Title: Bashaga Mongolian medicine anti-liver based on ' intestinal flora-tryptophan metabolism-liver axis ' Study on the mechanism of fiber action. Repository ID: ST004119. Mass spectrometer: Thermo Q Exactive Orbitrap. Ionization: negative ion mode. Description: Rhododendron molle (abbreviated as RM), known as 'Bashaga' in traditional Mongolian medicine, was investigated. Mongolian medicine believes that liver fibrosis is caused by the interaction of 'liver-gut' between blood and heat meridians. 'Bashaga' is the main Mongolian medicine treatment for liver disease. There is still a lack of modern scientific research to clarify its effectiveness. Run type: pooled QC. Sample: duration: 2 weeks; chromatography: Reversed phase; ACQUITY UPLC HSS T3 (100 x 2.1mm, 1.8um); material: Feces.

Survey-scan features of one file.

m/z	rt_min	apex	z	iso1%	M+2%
579.9498	10.60	6.5e4	-	-	-
303.0302	10.60	5.6e4	-	-	-
575.2677	10.64	4.4e5	-	-	-
499.3050	10.64	1.7e5	-	-	-
178.8425	10.64	1.4e5	-	-	-
134.8881	10.64	1.1e5	-	-	-
473.3638	10.64	9.9e4	-	-	-
180.8393	10.64	8.8e4	-	-	-
263.9850	10.64	7.9e4	-	-	-
462.1416	10.64	7.2e4	-	-	-
424.1560	10.64	7.2e4	-	-	-
116.8941	10.64	6.7e4	-	-	-
331.0250	10.64	6.5e4	-	-	-
273.0383	10.64	6.1e4	-	-	-
469.9129	10.64	5.9e4	-	-	-
331.9724	10.64	3.2e4	-	-	-
182.0062	10.64	2.5e4	-	-	-
417.3376	10.67	2.9e5	-	-	-
551.3047	10.67	1.9e5	1	39	-
115.9155	10.67	1.7e5	-	-	-
399.1845	10.67	1.7e5	-	-	-
274.8854	10.67	5.8e4	-	-	-
137.0093	10.67	5.5e4	-	-	-
180.9995	10.67	5.3e4	-	-	-
537.0421	10.67	5.2e4	-	-	-
433.3325	10.71	3.5e5	-	-	-
354.3013	10.71	2.2e5	-	-	-
547.0712	10.71	1.7e5	-	-	-
134.9206	10.71	5.3e4	-	-	-
342.8727	10.71	2.8e4	-	-	-
461.3639	10.74	1.3e5	-	-	-
174.8862	10.74	6.8e4	-	-	-
171.0191	10.74	4.4e4	-	-	-
377.2729	10.74	4.2e4	-	-	-
266.9847	10.74	3.9e4	-	-	-
102.9555	10.74	3.8e4	-	-	-
212.9104	10.78	7.4e4	-	-	-
306.8232	10.78	5.1e4	-	-	-
566.3545	10.81	2.3e5	-	-	-
267.9280	10.81	1.4e5	-	-	-
430.1762	10.81	8.5e4	-	-	-
185.9680	10.81	6.0e4	-	-	-
378.7537	10.81	5.4e4	-	-	-
698.9099	10.81	5.1e4	-	-	-
198.9333	10.81	5.1e4	-	-	-
323.9092	10.81	4.7e4	-	-	-
256.8462	10.85	2.9e5	-	-	-
265.9506	10.85	1.1e5	-	-	-
367.1581	10.85	9.6e4	-	-	-
613.4447	10.85	9.6e4	1	49	-
295.9227	10.85	8.9e4	-	-	-
297.8883	10.85	5.2e4	-	-	-
254.8517	10.85	3.6e4	-	-	-
313.2384	10.89	2.3e5	-	-	-
367.2640	10.89	1.4e5	-	-	-
238.8354	10.89	8.7e4	-	-	-
115.8855	10.89	7.6e4	-	-	-
338.7608	10.89	5.7e4	-	-	-
654.4575	10.89	4.7e4	-	-	-
191.1069	10.89	4.1e4	-	-	-
698.4208	10.89	4.1e4	-	-	-
676.4389	10.89	4.0e4	-	-	-
271.2278	10.89	3.8e4	-	-	-
206.9208	10.89	3.6e4	-	-	-
380.3169	10.92	1.8e5	1	28	-
463.3431	10.92	1.6e5	-	-	-
253.1444	10.92	8.8e4	-	-	-
491.2837	10.92	7.2e4	-	-	-
418.9156	10.92	5.2e4	-	-	-
220.8459	10.92	5.0e4	-	-	-
587.4316	10.92	4.7e4	-	-	-
382.8660	10.92	4.2e4	-	-	-
280.9752	10.92	4.1e4	-	-	-
393.8434	10.92	4.0e4	-	-	-
200.9540	10.92	3.0e4	-	-	-
284.8412	10.96	2.7e5	1	23	-
324.2544	10.96	1.6e5	-	-	-
408.7907	10.96	8.6e4	-	-	-
244.8485	10.96	6.6e4	-	-	-
316.7788	10.96	5.7e4	-	-	-
214.9528	10.96	4.5e4	-	-	-
354.8710	10.96	3.9e4	-	-	-
444.8403	10.96	3.7e4	-	-	-
425.8770	10.96	3.5e4	-	-	-
216.0127	10.96	3.4e4	-	-	-
228.9044	10.96	3.4e4	-	-	-
282.8467	10.96	3.2e4	-	-	-
314.8787	10.99	1.7e5	-	-	-
323.8132	10.99	1.5e5	1	23	-
350.9281	10.99	1.1e5	-	-	-
340.8991	10.99	5.7e4	-	-	-
352.9054	10.99	4.8e4	-	-	-
348.9626	10.99	3.9e4	-	-	-
461.8307	10.99	3.8e4	-	-	-
213.9907	10.99	3.3e4	-	-	-
202.8624	10.99	3.2e4	-	-	-
291.8755	10.99	2.9e4	-	-	-
146.9206	11.03	1.8e5	-	-	-
269.2122	11.03	1.5e5	-	-	-
223.8405	11.03	9.8e4	-	-	-
197.9625	11.03	8.0e4	-	-	-
368.3170	11.06	3.1e5	-	-	-
490.1514	11.06	2.9e5	-	-	-
137.0232	11.06	1.8e5	-	-	-
152.8856	11.06	1.8e5	-	-	-
120.8954	11.06	1.6e5	-	-	-
635.4163	11.06	1.3e5	-	-	-
346.9971	11.06	9.6e4	-	-	-
455.2108	11.06	8.6e4	-	-	-
178.8393	11.06	6.4e4	-	-	-
209.9184	11.06	6.3e4	-	-	-
157.0109	11.06	3.0e4	-	-	-
159.9854	11.06	2.9e4	-	-	-
196.0248	11.06	2.5e4	-	-	-
118.8984	11.10	3.0e5	-	-	-
194.9051	11.10	2.4e5	-	-	-
464.1355	11.10	2.1e5	-	-	-
525.2887	11.10	1.4e5	-	-	-
106.0398	11.10	1.3e5	-	-	-
691.3881	11.10	1.2e5	-	-	-
483.2425	11.10	1.1e5	-	-	-
321.0438	11.10	1.1e5	-	-	-
279.0096	11.10	9.6e4	-	-	-
363.9873	11.10	9.1e4	-	-	-
121.9428	11.10	8.8e4	-	-	-
731.5310	11.10	5.7e4	-	-	-
406.0212	11.10	3.3e4	-	-	-
251.0923	11.10	3.2e4	-	-	-
119.9457	11.13	2.3e5	-	-	-
399.1843	11.13	1.7e5	-	-	-
199.9109	11.13	7.2e4	-	-	-
302.9570	11.13	5.1e4	-	-	-
203.9037	11.13	3.0e4	-	-	-
117.0181	11.13	2.7e4	-	-	-
222.8403	11.17	4.4e5	-	-	-
428.3167	11.17	3.4e5	-	-	-
115.9150	11.17	1.9e5	-	-	-
202.9056	11.17	1.2e5	-	-	-
263.9851	11.17	6.1e4	-	-	-
355.3215	11.17	5.4e4	-	-	-
136.8618	11.17	4.8e4	-	-	-
302.8071	11.17	4.7e4	-	-	-
146.9206	11.20	2.6e5	-	-	-
295.2276	11.20	1.7e5	-	-	-
115.9128	11.20	1.0e5	-	-	-
367.9182	11.20	1.0e5	-	-	-
621.4724	11.20	9.3e4	-	-	-
219.8717	11.20	7.8e4	-	-	-
387.9346	11.20	7.6e4	-	-	-
357.8894	11.20	6.2e4	-	-	-
219.8246	11.20	5.9e4	-	-	-
163.0252	11.20	5.8e4	-	-	-
626.7933	11.20	4.3e4	-	-	-
353.9544	11.24	1.3e5	-	-	-
187.9410	11.24	1.2e5	-	-	-
316.9477	11.24	1.2e5	-	-	-
329.0281	11.24	1.2e5	-	-	-
216.9441	11.24	9.5e4	-	-	-
166.0218	11.24	8.9e4	-	-	-
183.9335	11.24	3.4e4	-	-	-
331.9725	11.24	3.4e4	-	-	-
394.3325	11.27	4.1e5	1	17	-
133.9224	11.27	2.5e5	-	-	-
499.3099	11.27	2.1e5	1	17	-
282.9407	11.27	7.5e4	-	-	-
563.3344	11.27	7.4e4	-	-	-
149.0094	11.27	4.3e4	-	-	-
183.9158	11.27	3.2e4	-	-	-
218.9005	11.27	2.6e4	-	-	-
218.8243	11.31	2.5e5	-	-	-
286.8837	11.31	1.7e5	-	-	-
314.8786	11.31	1.6e5	-	-	-
178.8428	11.31	1.5e5	-	-	-
199.8042	11.31	9.4e4	-	-	-
399.8560	11.31	8.9e4	-	-	-
268.7790	11.31	8.4e4	-	-	-
426.8007	11.31	6.6e4	-	-	-
289.9021	11.31	6.4e4	-	-	-
220.8216	11.31	6.2e4	-	-	-
397.8136	11.31	6.1e4	-	-	-
202.9282	11.31	5.3e4	-	-	-
235.8196	11.35	4.6e5	-	-	-
401.8985	11.35	4.0e5	-	-	-
521.2574	11.35	3.8e5	-	-	-
216.8798	11.35	3.7e5	-	-	-
138.8889	11.35	3.3e5	-	-	-
519.2781	11.35	3.0e5	-	-	-
463.2889	11.35	2.7e5	1	32	-
600.5222	11.35	2.6e5	1	46	-
316.9210	11.35	2.5e5	-	-	-
153.8675	11.35	2.4e5	-	-	-
525.3252	11.35	1.9e5	-	-	-
513.0411	11.35	1.8e5	-	-	-
197.8072	11.35	1.7e5	-	-	-
195.8100	11.35	1.6e5	-	-	-
155.8646	11.35	1.5e5	-	-	-
249.9967	11.35	1.5e5	-	-	-
374.8795	11.35	1.3e5	-	-	-
590.4503	11.35	9.6e4	-	-	-
452.8958	11.35	7.6e4	-	-	-
270.7783	11.35	7.3e4	-	-	-
571.4362	11.35	6.2e4	-	-	-
672.4506	11.35	6.0e4	-	-	-
494.2580	11.38	3.1e5	-	-	-
248.9215	11.38	1.6e5	-	-	-
590.4909	11.38	1.1e5	-	-	-
147.9619	11.38	9.4e4	-	-	-
180.9994	11.38	5.3e4	-	-	-
169.8331	11.38	3.8e4	-	-	-
309.1742	11.42	4.2e5	-	-	-
599.5001	11.42	3.4e5	-	-	-
525.2884	11.42	2.5e5	1	33	-
115.9158	11.42	2.4e5	-	-	-
121.0283	11.42	1.9e5	-	-	-
248.9602	11.42	1.9e5	-	-	-
645.5421	11.42	1.8e5	-	-	-
134.8881	11.42	1.8e5	-	-	-
370.9446	11.42	1.4e5	-	-	-
148.9691	11.42	1.2e5	-	-	-
115.9536	11.42	1.2e5	-	-	-
128.9273	11.42	1.0e5	-	-	-
136.0253	11.42	9.4e4	-	-	-
479.2837	11.42	8.7e4	-	-	-
134.9206	11.42	8.1e4	-	-	-
204.9313	11.42	4.8e4	-	-	-
325.1842	11.45	4.6e5	-	-	-
142.9279	11.45	4.4e5	-	-	-
126.9039	11.45	3.4e5	-	-	-
102.9306	11.45	3.3e5	-	-	-
400.1478	11.45	2.8e5	-	-	-
573.4520	11.45	1.9e5	-	-	-
176.8424	11.45	1.7e5	-	-	-
328.0522	11.45	1.6e5	-	-	-
264.9446	11.45	1.6e5	-	-	-
137.0093	11.45	1.6e5	-	-	-
177.9076	11.45	1.5e5	-	-	-
356.0470	11.45	1.3e5	-	-	-
509.2942	11.45	1.1e5	-	-	-
130.9278	11.45	1.1e5	-	-	-
435.9056	11.45	9.4e4	-	-	-
596.2870	11.45	5.1e4	-	-	-
134.9350	11.45	4.7e4	-	-	-
495.2782	11.49	8.4e4	-	-	-
218.8758	11.52	2.0e5	-	-	-
497.2946	11.52	1.6e5	1	23	-
549.0865	11.52	1.5e5	1	36	-
115.8861	11.52	1.4e5	-	-	-
299.9309	11.52	9.6e4	-	-	-
297.9651	11.52	7.7e4	-	-	-
456.8389	11.56	1.9e5	-	-	-
310.8417	11.56	1.3e5	-	-	-
313.1745	11.56	1.1e5	-	-	-
259.9503	11.56	1.1e5	-	-	-
158.9382	11.56	9.3e4	-	-	-
481.0989	11.56	8.6e4	-	-	-
326.1876	11.56	7.9e4	-	-	-
510.3411	11.56	6.0e4	-	-	-
220.8725	11.56	5.9e4	-	-	-
371.8612	11.60	2.2e5	-	-	-
202.8566	11.60	1.6e5	-	-	-
227.9062	11.60	1.1e5	-	-	-
481.1237	11.60	1.1e5	-	-	-
574.4550	11.60	6.9e4	-	-	-
711.7713	11.60	5.6e4	-	-	-
544.8351	11.60	5.3e4	-	-	-
396.1460	11.63	3.5e5	1	17	-
198.8637	11.63	2.6e5	-	-	-
541.8164	11.63	1.1e5	-	-	-
566.1011	11.63	1.0e5	-	-	-
220.8215	11.63	9.5e4	-	-	-
323.8132	11.63	9.0e4	-	-	-
459.8572	11.63	7.6e4	-	-	-
626.7933	11.63	7.2e4	-	-	-
457.3688	11.63	5.4e4	-	-	-
479.0816	11.63	4.9e4	-	-	-
227.8300	11.63	4.8e4	-	-	-
593.4790	11.67	2.7e5	1	38	-
485.2823	11.67	1.0e5	-	-	-
244.8484	11.67	8.9e4	-	-	-
145.9178	11.67	6.9e4	-	-	-
408.7905	11.67	6.6e4	-	-	-
493.7682	11.67	4.9e4	-	-	-
520.2442	11.67	4.6e4	-	-	-
233.9474	11.67	3.9e4	-	-	-
255.7907	11.70	3.6e5	1	28	20
254.7938	11.70	1.6e5	-	-	-
596.9648	11.70	1.2e5	-	-	-
594.9678	11.70	1.0e5	-	-	-
397.8135	11.70	7.3e4	-	-	-
495.3147	11.70	6.5e4	-	-	-
251.7991	11.70	6.2e4	-	-	-
199.8042	11.70	5.3e4	-	-	-
238.8353	11.70	4.2e4	-	-	-
120.8954	11.70	3.7e4	-	-	-
604.2169	11.74	4.9e4	-	-	-
106.0397	11.77	3.6e5	-	-	-
519.2416	11.77	2.1e5	-	-	-
118.8984	11.77	9.8e4	-	-	-
219.8247	11.77	6.8e4	-	-	-
651.0774	11.77	5.9e4	-	-	-
245.0024	11.77	5.5e4	-	-	-
679.3506	11.77	5.4e4	-	-	-
467.4102	11.77	5.3e4	-	-	-
708.9384	11.77	5.2e4	-	-	-
567.7674	11.77	4.6e4	-	-	-
453.3949	11.77	4.0e4	-	-	-
202.8624	11.77	3.9e4	-	-	-
163.0251	11.77	3.8e4	-	-	-
615.4944	11.77	3.8e4	-	-	-
236.8516	11.77	2.3e4	-	-	-
902.8554	11.81	7.8e4	-	-	-
183.9160	11.81	5.6e4	-	-	-
904.8546	11.85	1.4e5	-	-	-
614.9524	11.85	1.0e5	-	-	-
521.2578	11.85	9.7e4	-	-	-
146.9588	11.85	6.4e4	-	-	-
488.8804	11.85	5.5e4	-	-	-
603.4623	11.85	5.1e4	-	-	-
395.1893	11.85	4.9e4	-	-	-
441.9339	11.85	2.5e4	-	-	-
199.8639	11.85	2.4e4	-	-	-
226.8298	11.88	4.1e5	-	-	-
246.8952	11.88	3.5e5	-	-	-
558.9243	11.88	2.3e5	-	-	-
232.8251	11.88	2.3e5	-	-	-
237.8168	11.88	2.1e5	-	-	-
221.8741	11.88	1.6e5	-	-	-
115.9155	11.88	1.3e5	-	-	-
218.8760	11.88	9.8e4	-	-	-
654.4579	11.88	8.2e4	1	55	-
200.8854	11.88	8.0e4	-	-	-
163.9168	11.88	7.9e4	-	-	-
560.9215	11.88	6.1e4	-	-	-
223.7978	11.88	5.0e4	-	-	-
238.8151	11.88	4.6e4	-	-	-
636.4471	11.88	4.3e4	-	-	-
219.8715	11.88	2.6e4	-	-	-
410.1618	11.88	2.5e4	-	-	-
526.9109	11.88	2.5e4	-	-	-
521.2931	11.88	2.4e4	-	-	-
366.9398	11.92	3.0e5	-	-	-
368.9371	11.92	1.0e5	-	-	-
243.9117	11.92	9.8e4	-	-	-
502.8504	11.92	6.8e4	-	-	-
527.3039	11.92	5.4e4	-	-	-
200.9540	11.92	4.9e4	-	-	-
116.9316	11.92	4.2e4	-	-	-
535.8573	11.95	4.8e4	-	-	-
214.9285	11.95	3.4e4	-	-	-
669.3101	11.99	1.7e5	-	-	-
525.3254	11.99	1.4e5	-	-	-
118.9256	11.99	1.1e5	-	-	-
134.8637	11.99	9.4e4	-	-	-
403.9029	11.99	7.1e4	-	-	-
224.8030	11.99	6.7e4	-	-	-
123.9008	11.99	6.2e4	-	-	-
161.8836	11.99	6.1e4	-	-	-
363.9872	11.99	5.1e4	-	-	-
243.7968	11.99	4.8e4	-	-	-
136.8620	11.99	4.6e4	-	-	-
240.9017	11.99	4.1e4	-	-	-
226.8006	11.99	3.6e4	-	-	-
197.9056	12.02	2.7e5	-	-	-
159.8858	12.02	1.2e5	-	-	-
223.8719	12.02	1.0e5	-	-	-
566.2766	12.02	8.4e4	-	-	-
890.8541	12.02	7.1e4	-	-	-
888.8585	12.02	5.2e4	-	-	-
672.8053	12.02	5.1e4	-	-	-
163.9074	12.02	4.4e4	-	-	-
244.8965	12.06	4.0e5	-	-	-
247.8987	12.06	1.6e5	-	-	-
353.2002	12.06	1.5e5	-	-	-
505.2632	12.06	1.1e5	-	-	-
250.8916	12.06	1.1e5	-	-	-
587.2138	12.06	7.5e4	-	-	-
360.7147	12.06	5.6e4	-	-	-
245.8814	12.06	5.6e4	-	-	-
573.8577	12.06	4.8e4	-	-	-
625.5148	12.06	4.2e4	-	-	-
572.8505	12.06	4.1e4	-	-	-
479.3200	12.06	4.0e4	-	-	-
186.9050	12.10	1.2e5	-	-	-
245.8892	12.10	1.0e5	-	-	-
511.2734	12.10	8.3e4	-	-	-
639.8405	12.10	7.3e4	-	-	-
243.7993	12.10	4.2e4	-	-	-
211.0255	12.10	3.7e4	-	-	-
218.9008	12.10	2.7e4	-	-	-
517.2263	12.13	1.9e5	1	25	-
417.8729	12.13	7.9e4	-	-	-
450.8804	12.13	7.9e4	-	-	-
356.9565	12.13	4.2e4	-	-	-
657.8280	12.13	4.0e4	-	-	-
166.0216	12.13	4.0e4	-	-	-
195.9054	12.13	3.1e4	-	-	-
144.9180	12.13	2.4e4	-	-	-
397.1685	12.17	1.8e5	-	-	-
382.2211	12.17	1.2e5	-	-	-
479.1545	12.17	8.4e4	-	-	-
